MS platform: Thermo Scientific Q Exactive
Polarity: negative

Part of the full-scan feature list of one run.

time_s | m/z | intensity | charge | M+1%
151 | 369.302 | 3.4e6 | - | -
151 | 555.273 | 4.4e6 | 1 | 34
152 | 417.322 | 5.8e8 | 1 | 26
152 | 239.060 | 1.4e7 | - | -
152 | 434.266 | 1.1e7 | - | -
152 | 403.306 | 7.3e6 | 1 | 27
152 | 374.245 | 7.3e6 | 1 | 23
152 | 420.297 | 4.9e6 | 1 | 27
152 | 357.302 | 2.6e6 | 1 | 24
152 | 343.213 | 2.0e6 | - | -
152 | 327.218 | 2.0e6 | - | -
152 | 257.212 | 1.9e6 | - | -
152 | 399.275 | 1.8e6 | - | -
152 | 383.244 | 1.7e6 | - | -
152 | 393.278 | 1.9e7 | - | -
152 | 512.269 | 6.5e6 | - | -
152 | 395.274 | 6.1e6 | 1 | 26
152 | 420.330 | 2.7e6 | - | -
152 | 385.223 | 2.1e6 | - | -
152 | 78.919 | 3.5e7 | - | -
152 | 223.028 | 3.9e6 | - | -
152 | 285.171 | 2.2e6 | - | -
152 | 410.200 | 2.0e6 | - | -
153 | 389.533 | 1.1e7 | - | -
153 | 392.299 | 5.8e6 | - | -
153 | 313.202 | 3.5e6 | - | -
153 | 269.176 | 3.1e6 | - | -
153 | 399.239 | 2.1e6 | - | -
153 | 339.145 | 1.8e6 | - | -
153 | 443.265 | 1.7e6 | - | -
153 | 80.917 | 3.7e7 | - | -
153 | 394.281 | 4.3e6 | - | -
153 | 513.272 | 2.6e6 | - | -
153 | 116.929 | 2.1e6 | - | -
153 | 240.059 | 2.0e6 | - | -
153 | 695.565 | 1.8e6 | 1 | 49
153 | 373.259 | 1.7e6 | - | -
153 | 389.291 | 1.4e9 | 1 | 23
153 | 365.247 | 2.3e7 | 1 | 20
153 | 507.273 | 2.0e7 | 1 | 26
153 | 227.165 | 1.0e7 | - | -
153 | 409.196 | 9.1e6 | - | -
153 | 411.193 | 8.7e6 | 1 | 20
153 | 166.051 | 5.7e6 | - | -
153 | 248.998 | 4.3e6 | - | -
153 | 388.998 | 3.6e6 | 1 | 22
153 | 417.588 | 3.6e6 | - | -
153 | 417.050 | 3.4e6 | - | -
153 | 389.591 | 2.6e6 | - | -
153 | 613.542 | 2.5e6 | 1 | 42
153 | 397.186 | 2.3e6 | - | -
153 | 341.197 | 2.2e6 | - | -
153 | 381.193 | 2.2e6 | - | -
153 | 459.224 | 2.0e6 | - | -
154 | 375.276 | 7.8e6 | 1 | 28
154 | 392.266 | 4.0e6 | - | -
154 | 389.584 | 3.4e6 | 1 | 23
154 | 202.091 | 2.3e6 | - | -
154 | 667.533 | 2.0e6 | 1 | 41
154 | 262.620 | 2.0e6 | - | -
154 | 445.245 | 1.8e6 | - | -
154 | 371.281 | 1.7e6 | - | -
154 | 385.151 | 1.7e6 | - | -
154 | 389.047 | 1.1e7 | 1 | 23
154 | 299.114 | 5.1e6 | 1 | 16
154 | 483.274 | 2.5e6 | 1 | 29
154 | 297.098 | 2.2e6 | - | -
154 | 431.301 | 5.6e6 | - | -
154 | 389.578 | 2.6e6 | - | -
154 | 329.270 | 2.4e6 | 1 | 27
154 | 369.155 | 1.8e6 | - | -
154 | 357.265 | 2.1e6 | 1 | 30
154 | 457.282 | 1.7e6 | - | -
155 | 329.197 | 4.7e6 | 1 | 22
155 | 389.004 | 2.6e6 | - | -
155 | 283.119 | 5.3e6 | - | -
155 | 287.187 | 1.8e6 | - | -
155 | 417.177 | 1.7e6 | - | -
155 | 173.045 | 1.0e7 | 1 | 9
155 | 375.167 | 8.5e6 | 1 | 23
155 | 255.160 | 3.3e6 | - | -
155 | 543.427 | 2.7e6 | - | -
155 | 369.193 | 2.4e6 | - | -
155 | 432.304 | 1.7e6 | - | -
156 | 299.187 | 8.8e6 | 1 | 18
156 | 421.208 | 2.1e6 | - | -
156 | 167.035 | 1.9e6 | - | -
156 | 443.229 | 1.9e6 | - | -
156 | 461.239 | 1.8e6 | - | -
156 | 361.260 | 3.8e7 | 1 | 21
156 | 213.150 | 3.4e7 | 1 | 12
156 | 473.218 | 3.2e7 | 1 | 29
156 | 359.172 | 1.1e7 | 1 | 20
156 | 389.541 | 7.3e6 | 1 | 22
156 | 371.172 | 4.7e6 | 1 | 20
156 | 343.177 | 4.2e6 | 1 | 22
156 | 401.218 | 3.4e6 | - | -
156 | 283.155 | 3.2e6 | - | -
156 | 399.203 | 3.0e6 | - | -
156 | 403.198 | 2.7e6 | - | -
156 | 143.108 | 2.3e6 | - | -
156 | 413.182 | 2.2e6 | 1 | 26
156 | 413.219 | 2.1e6 | - | -
156 | 457.245 | 2.0e6 | - | -
156 | 417.599 | 2.0e6 | 1 | 25
156 | 297.171 | 2.0e6 | - | -
156 | 459.260 | 1.8e6 | - | -
156 | 281.140 | 1.7e6 | - | -
156 | 241.145 | 5.8e6 | - | -
156 | 357.192 | 5.1e6 | - | -
156 | 415.198 | 4.8e6 | 1 | 21
156 | 373.151 | 3.1e6 | 1 | 22
156 | 331.177 | 2.6e6 | - | -
156 | 401.182 | 2.5e6 | 1 | 23
156 | 327.182 | 1.8e6 | - | -
157 | 389.183 | 4.8e6 | 1 | 17
157 | 433.317 | 3.5e6 | - | -
157 | 403.234 | 2.2e6 | - | -
157 | 387.239 | 1.8e6 | - | -
157 | 216.981 | 5.0e6 | - | -
157 | 299.150 | 4.3e6 | - | -
157 | 345.156 | 3.9e6 | - | -
157 | 355.177 | 3.0e6 | - | -
157 | 239.129 | 2.5e6 | - | -
157 | 343.249 | 2.2e6 | - | -
157 | 359.136 | 2.2e6 | - | -
157 | 427.197 | 1.7e6 | - | -
157 | 329.125 | 2.6e6 | - | -
158 | 269.103 | 2.6e6 | - | -
158 | 225.077 | 2.0e6 | - | -
158 | 433.208 | 5.2e6 | - | -
158 | 415.234 | 3.6e6 | 1 | 25
158 | 341.270 | 2.6e6 | - | -
158 | 303.109 | 1.8e6 | - | -
159 | 229.108 | 4.3e6 | - | -
159 | 297.135 | 3.6e6 | - | -
159 | 255.088 | 3.4e6 | - | -
159 | 431.229 | 2.9e6 | - | -
159 | 387.203 | 2.8e6 | - | -
159 | 429.213 | 2.7e6 | 1 | 26
159 | 419.229 | 2.5e6 | 1 | 23
159 | 385.187 | 2.3e6 | - | -
159 | 355.141 | 1.9e6 | - | -
159 | 405.213 | 1.8e6 | - | -
159 | 281.103 | 1.7e6 | - | -
159 | 145.087 | 1.7e6 | - | -
159 | 315.145 | 1.6e7 | 1 | 17
159 | 301.130 | 1.0e7 | 1 | 16
159 | 417.214 | 6.1e6 | - | -
159 | 357.156 | 5.1e6 | 1 | 16
159 | 287.150 | 4.7e6 | 1 | 17
159 | 345.192 | 3.5e6 | 1 | 21
159 | 303.145 | 3.2e6 | - | -
159 | 199.134 | 2.7e6 | - | -
159 | 341.161 | 2.6e6 | 1 | 17
159 | 169.087 | 2.3e6 | - | -
159 | 169.051 | 1.8e6 | - | -
159 | 447.224 | 1.8e6 | - | -
159 | 475.255 | 1.7e6 | - | -
159 | 233.103 | 1.7e6 | - | -
160 | 313.130 | 9.6e6 | 1 | 17
160 | 327.254 | 5.9e6 | - | -
160 | 165.041 | 3.8e6 | - | -
160 | 295.119 | 3.1e6 | 1 | 18
160 | 197.082 | 3.0e6 | - | -
160 | 153.092 | 1.7e6 | - | -
160 | 301.166 | 3.1e6 | - | -
160 | 461.250 | 1.8e6 | 2 | 63
160 | 183.066 | 1.7e6 | - | -
160 | 185.046 | 1.7e6 | - | -
160 | 373.187 | 7.7e6 | 1 | 21
160 | 243.124 | 6.1e6 | 1 | 14
160 | 387.167 | 3.9e6 | - | -
160 | 227.129 | 3.9e6 | - | -
160 | 253.108 | 3.8e6 | 1 | 17
160 | 225.113 | 3.5e6 | - | -
160 | 225.062 | 3.2e6 | - | -
160 | 343.140 | 2.8e6 | - | -
160 | 97.066 | 2.3e6 | - | -
160 | 267.124 | 2.0e6 | - | -
160 | 129.092 | 1.7e6 | - | -
161 | 187.098 | 4.2e6 | 1 | 13
161 | 285.135 | 3.7e6 | 1 | 16
161 | 227.093 | 3.6e6 | - | -
161 | 255.124 | 2.9e6 | - | -
161 | 361.151 | 2.1e6 | - | -
161 | 269.140 | 2.0e6 | - | -
161 | 375.203 | 1.9e6 | - | -
161 | 289.166 | 1.7e6 | - | -
161 | 329.161 | 4.9e6 | 1 | 16
161 | 361.187 | 4.0e6 | 1 | 20
161 | 431.193 | 2.4e6 | 1 | 22
161 | 127.040 | 2.0e6 | - | -
161 | 285.098 | 1.8e6 | - | -
161 | 99.045 | 5.4e6 | - | -
161 | 259.119 | 4.6e6 | - | -
161 | 327.145 | 3.8e6 | 1 | 19
161 | 347.171 | 2.6e6 | - | -
161 | 139.076 | 1.7e6 | - | -
161 | 215.093 | 1.6e7 | 1 | 12
161 | 514.284 | 1.1e7 | 1 | 33
161 | 144.045 | 4.8e6 | - | -
161 | 313.166 | 3.8e6 | 1 | 20
161 | 271.155 | 2.7e6 | 1 | 20
161 | 371.208 | 2.5e6 | 1 | 21
161 | 211.098 | 2.2e6 | - | -
161 | 303.182 | 1.9e6 | - | -
161 | 201.113 | 1.7e6 | - | -
161 | 143.071 | 1.7e6 | - | -
162 | 157.051 | 5.8e6 | - | -
162 | 257.140 | 5.0e6 | 1 | 17
162 | 231.088 | 3.6e6 | - | -
162 | 463.328 | 3.5e6 | 1 | 28
162 | 287.114 | 3.4e6 | - | -
162 | 257.103 | 9.4e6 | 1 | 13
162 | 239.093 | 7.2e6 | 1 | 13
162 | 185.082 | 6.4e6 | 1 | 10
162 | 245.103 | 4.5e6 | 1 | 14
162 | 113.061 | 3.1e6 | - | -
162 | 87.009 | 3.1e6 | - | -
162 | 213.077 | 3.0e6 | - | -
162 | 359.208 | 2.1e6 | - | -
162 | 271.119 | 6.1e6 | 1 | 14
162 | 185.118 | 4.9e6 | 1 | 11
162 | 155.071 | 3.5e6 | - | -
162 | 199.098 | 3.3e6 | - | -
162 | 275.114 | 2.7e6 | - | -
162 | 317.125 | 2.7e6 | 1 | 17
162 | 213.113 | 2.3e6 | - | -
163 | 331.140 | 1.2e7 | 1 | 16
163 | 241.108 | 6.0e6 | 1 | 12
163 | 319.140 | 4.6e6 | 1 | 17
163 | 317.161 | 3.4e6 | - | -
163 | 333.156 | 2.9e6 | - | -
163 | 134.895 | 2.5e6 | - | -
163 | 321.156 | 2.1e6 | - | -
163 | 305.161 | 1.9e6 | - | -
164 | 201.077 | 5.9e6 | - | -
164 | 171.103 | 4.8e6 | 1 | 9
164 | 351.122 | 3.9e6 | 1 | 18
164 | 349.142 | 3.1e6 | 1 | 16
164 | 407.184 | 2.1e6 | 1 | 25
164 | 393.169 | 2.1e6 | 1 | 19
164 | 315.218 | 1.9e6 | - | -
164 | 337.143 | 1.9e6 | - | -
164 | 363.122 | 1.7e6 | - | -
164 | 365.247 | 3.7e7 | 1 | 21
164 | 393.278 | 1.5e7 | 1 | 22
164 | 307.096 | 8.7e6 | 1 | 15
164 | 293.080 | 5.6e6 | 1 | 14
164 | 602.346 | 4.9e6 | 1 | 29
164 | 554.347 | 4.3e6 | 1 | 28
164 | 295.096 | 3.2e6 | 1 | 13
164 | 582.378 | 3.1e6 | 1 | 33
164 | 353.138 | 3.1e6 | - | -
164 | 279.101 | 2.6e6 | - | -
164 | 321.111 | 2.5e6 | 1 | 17
164 | 299.223 | 2.4e6 | 1 | 19
164 | 335.127 | 2.2e6 | - | -
164 | 309.111 | 2.0e6 | - | -
164 | 409.164 | 2.0e6 | - | -
164 | 301.202 | 1.9e6 | - | -
164 | 337.106 | 1.8e6 | - | -
164 | 626.347 | 1.8e6 | 1 | 39
164 | 285.208 | 3.7e6 | 1 | 17
164 | 619.290 | 2.7e6 | - | -
164 | 237.054 | 1.7e6 | - | -
164 | 96.970 | 6.9e6 | - | -
164 | 98.967 | 2.4e6 | - | -
165 | 524.279 | 4.7e6 | 1 | 33
165 | 578.302 | 1.6e7 | 1 | 31
165 | 530.302 | 1.4e7 | 1 | 27
165 | 558.334 | 9.9e6 | 1 | 29
165 | 554.303 | 6.5e6 | 1 | 24
165 | 602.303 | 5.6e6 | 1 | 35
165 | 500.279 | 5.1e6 | 1 | 30
165 | 452.279 | 3.9e6 | 1 | 24
165 | 480.310 | 3.4e6 | 1 | 25
165 | 599.321 | 2.5e6 | - | -
167 | 70.946 | 5.7e6 | - | -
167 | 72.943 | 4.8e6 | - | -
167 | 87.973 | 4.3e6 | - | -
167 | 89.970 | 2.9e6 | - | -
167 | 140.976 | 6.9e6 | - | -
168 | 144.970 | 2.3e6 | - | -
169 | 142.973 | 6.7e6 | - | -
169 | 195.976 | 6.1e6 | - | -
170 | 301.983 | 1.7e6 | - | -
172 | 193.979 | 4.7e6 | - | -
172 | 197.973 | 2.9e6 | - | -
181 | 92.928 | 6.2e6 | - | -
203 | 254.982 | 7.5e6 | 1 | 6
203 | 141.017 | 3.8e6 | 1 | 5
212 | 406.168 | 2.8e6 | 1 | 25
223 | 283.265 | 7.3e6 | - | -
224 | 158.061 | 1.2e7 | 1 | 11
224 | 255.233 | 1.1e7 | 1 | 17
225 | 80.917 | 3.5e6 | - | -
225 | 78.919 | 3.1e6 | - | -
233 | 173.046 | 2.3e6 | 1 | 8
235 | 248.998 | 1.7e6 | - | -
238 | 157.123 | 2.1e6 | 1 | 10
238 | 273.135 | 1.7e6 | - | -
239 | 189.004 | 1.9e6 | - | -
240 | 213.150 | 6.5e6 | 1 | 13
241 | 241.145 | 1.9e6 | 1 | 14
241 | 241.073 | 1.7e6 | 1 | 14
242 | 215.093 | 2.7e6 | 1 | 10
242 | 95.025 | 1.9e6 | 1 | 6
242 | 816.533 | 1.9e6 | - | -
250 | 96.970 | 4.6e6 | 1 | 2
251 | 442.144 | 1.9e6 | 1 | 28
251 | 406.168 | 6.2e7 | 1 | 27
382 | 168.067 | 2.3e6 | - | -
412 | 530.302 | 1.8e7 | 1 | 26
412 | 578.302 | 1.4e7 | 1 | 30
412 | 558.334 | 1.1e7 | 1 | 28
412 | 554.302 | 6.5e6 | 1 | 28
412 | 602.302 | 4.7e6 | 1 | 30
412 | 452.279 | 4.3e6 | 1 | 25
412 | 500.279 | 4.0e6 | 1 | 27
412 | 524.279 | 3.3e6 | 1 | 32
412 | 556.318 | 1.7e6 | 1 | 35
413 | 480.310 | 4.0e6 | 1 | 23
413 | 599.321 | 1.8e6 | 1 | 31
413 | 556.300 | 1.7e6 | - | -
417 | 125.946 | 3.2e6 | - | -
418 | 142.973 | 1.5e7 | - | -
418 | 72.943 | 1.3e7 | - | -
418 | 89.970 | 6.5e6 | - | -
418 | 248.980 | 2.9e6 | - | -
418 | 409.987 | 2.0e6 | - | -
418 | 108.920 | 1.9e6 | - | -
418 | 303.980 | 2.5e6 | - | -
418 | 354.986 | 2.5e6 | - | -
418 | 355.985 | 2.2e6 | - | -
419 | 70.946 | 1.4e7 | - | -
419 | 87.973 | 9.4e6 | - | -
419 | 106.923 | 1.8e6 | - | -
419 | 140.976 | 1.5e7 | - | -
419 | 193.979 | 9.3e6 | - | -
419 | 144.970 | 4.9e6 | - | -
419 | 123.949 | 3.4e6 | - | -
419 | 301.983 | 2.9e6 | - | -
419 | 74.940 | 2.8e6 | - | -
419 | 328.485 | 2.4e6 | - | -
419 | 250.977 | 1.9e6 | - | -
419 | 246.982 | 1.7e6 | - | -
420 | 329.483 | 2.8e6 | - | -
420 | 356.983 | 2.8e6 | - | -
420 | 462.990 | 2.3e6 | - | -
420 | 195.976 | 1.2e7 | - | -
420 | 197.973 | 5.7e6 | - | -
420 | 330.482 | 2.3e6 | - | -
422 | 108.029 | 2.5e6 | - | -
423 | 123.048 | 4.1e6 | - | -
423 | 117.019 | 3.4e6 | 1 | 5
423 | 128.035 | 3.5e6 | 1 | 9
424 | 143.071 | 1.7e6 | 1 | 10
424 | 145.051 | 3.6e6 | - | -
425 | 173.045 | 3.7e6 | 1 | 8
425 | 101.024 | 3.7e6 | - | -
426 | 129.056 | 4.5e6 | 1 | 7
427 | 92.928 | 7.4e6 | - | -
428 | 94.925 | 5.1e6 | - | -
428 | 75.009 | 2.3e6 | - | -
429 | 142.998 | 2.0e6 | - | -
430 | 115.040 | 2.1e6 | - | -
430 | 168.067 | 2.5e6 | 1 | 9
430 | 164.840 | 1.7e6 | - | -
430 | 255.233 | 4.4e6 | 1 | 17
430 | 283.264 | 3.7e6 | 1 | 21
430 | 162.842 | 1.9e6 | - | -
431 | 190.037 | 2.0e6 | - | -
431 | 302.066 | 5.9e6 | 1 | 11
431 | 279.039 | 6.3e6 | 1 | 10
431 | 116.972 | 2.3e6 | - | -
433 | 303.146 | 4.0e6 | - | -
433 | 144.012 | 2.2e6 | 1 | 8
434 | 226.996 | 9.3e6 | 1 | 7
434 | 100.023 | 2.5e6 | - | -
434 | 142.998 | 2.5e6 | - | -
434 | 219.037 | 2.3e6 | - | -
434 | 159.030 | 1.9e6 | 1 | 6
434 | 208.986 | 2.3e6 | 1 | 7
434 | 129.019 | 6.9e6 | - | -
434 | 96.970 | 4.2e6 | - | -
434 | 98.967 | 1.7e6 | - | -
435 | 209.949 | 2.4e6 | - | -
437 | 121.030 | 3.7e6 | - | -
441 | 254.016 | 1.7e6 | - | -
442 | 189.040 | 1.8e7 | - | -
442 | 89.024 | 7.4e6 | 1 | 5
442 | 92.034 | 3.9e6 | - | -
444 | 103.040 | 7.7e6 | 1 | 5
456 | 218.103 | 1.9e7 | 1 | 10
456 | 281.099 | 4.2e6 | 1 | 9
456 | 254.080 | 3.1e6 | 1 | 9
465 | 217.003 | 5.3e6 | 1 | 7
477 | 128.035 | 7.0e6 | 1 | 6
